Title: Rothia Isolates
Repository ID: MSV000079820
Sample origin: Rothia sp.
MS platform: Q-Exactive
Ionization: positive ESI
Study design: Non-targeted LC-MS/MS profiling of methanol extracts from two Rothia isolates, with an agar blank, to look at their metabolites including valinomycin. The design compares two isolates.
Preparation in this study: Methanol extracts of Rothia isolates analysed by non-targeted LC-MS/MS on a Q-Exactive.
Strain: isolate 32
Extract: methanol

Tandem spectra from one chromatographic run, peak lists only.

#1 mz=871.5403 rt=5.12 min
178.9344   22 | 234.7925   27 | 637.9304   29 | 698.9996   27 | 849.5240   33 | 871.5376   1000

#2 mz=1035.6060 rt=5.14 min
347.0978   7 | 365.1119   17 | 711.5092   6 | 719.3587   8 | 873.5518   7 | 1035.6060   1000

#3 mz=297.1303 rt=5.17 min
81.0712   54 | 83.0869   69 | 87.0455   82 | 90.9781   99 | 95.0870   87 | 97.1027   69 | 109.1026   76 | 123.0924   39 | 123.1183   60 | 135.0046   77 |
161.0205   68 | 162.9977   493 | 173.1028   73 | 184.8888   522 | 251.1286   51 | 256.2665   29 | 279.2350   57 | 297.1303   1000

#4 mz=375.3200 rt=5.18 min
81.0710   453 | 87.0452   507 | 90.9777   530 | 95.0868   463 | 97.1024   455 | 109.1024   260 | 123.1178   234 | 331.2284   465 | 331.2663   1000

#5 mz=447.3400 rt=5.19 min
81.0711   40 | 85.0297   38 | 85.1022   28 | 86.0832   26 | 87.0453   102 | 90.9777   26 | 95.0864   27 | 97.0297   25 | 97.1021   32 | 135.1183   27 |
175.0353   37 | 177.0145   26 | 184.8914   124 | 258.1373   33 | 401.3420   163 | 403.3269   44 | 431.4006   29 | 447.3447   1000

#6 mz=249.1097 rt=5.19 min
81.0711   106 | 86.0610   168 | 87.0406   142 | 87.0446   715 | 87.9522   110 | 90.9776   198 | 95.0871   112 | 111.0452   114 | 124.0878   148 | 125.0914   161 |
182.8974   458 | 193.1124   115 | 249.1131   1000

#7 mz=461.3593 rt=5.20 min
81.0709   19 | 87.0446   19 | 90.9771   321 | 95.0866   19 | 109.1020   24 | 111.0825   18 | 139.1129   17 | 158.9641   238 | 184.8914   20 | 225.0473   20 |
226.9547   95 | 272.1541   25 | 299.0661   26 | 415.3568   140 | 416.3642   32 | 417.3402   98 | 444.3917   73 | 461.3612   1000

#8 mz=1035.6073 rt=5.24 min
141.8695   13 | 142.0882   24 | 172.1354   24 | 284.7686   16 | 310.2209   18 | 341.2117   33 | 343.2258   21 | 365.1105   22 | 427.7020   15 | 440.4536   14 |
616.1560   17 | 690.5739   16 | 726.3225   15 | 1035.6047   1000

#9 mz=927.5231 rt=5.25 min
859.5375   1000 | 860.5411   562 | 861.5635   111

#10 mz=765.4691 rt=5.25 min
85.9264   17 | 267.0645   57 | 385.4308   21 | 422.3724   21 | 521.3972   347 | 522.4094   135 | 735.4690   41 | 736.4666   41 | 765.4688   1000

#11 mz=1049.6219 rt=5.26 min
347.0992   11 | 365.1050   33 | 725.5251   7 | 733.3758   20 | 751.3776   6 | 752.3832   6 | 807.4178   14 | 887.5883   19 | 888.5767   6 | 1049.6213   1000

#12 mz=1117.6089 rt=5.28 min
79.8940   49 | 87.9557   47 | 168.1050   55 | 267.0468   86 | 273.8769   53 | 499.3637   56 | 625.6485   59 | 807.4061   178 | 975.7740   69 | 975.9797   67 |
1049.6215   1000 | 1050.6268   730 | 1051.6476   113 | 1072.6216   69
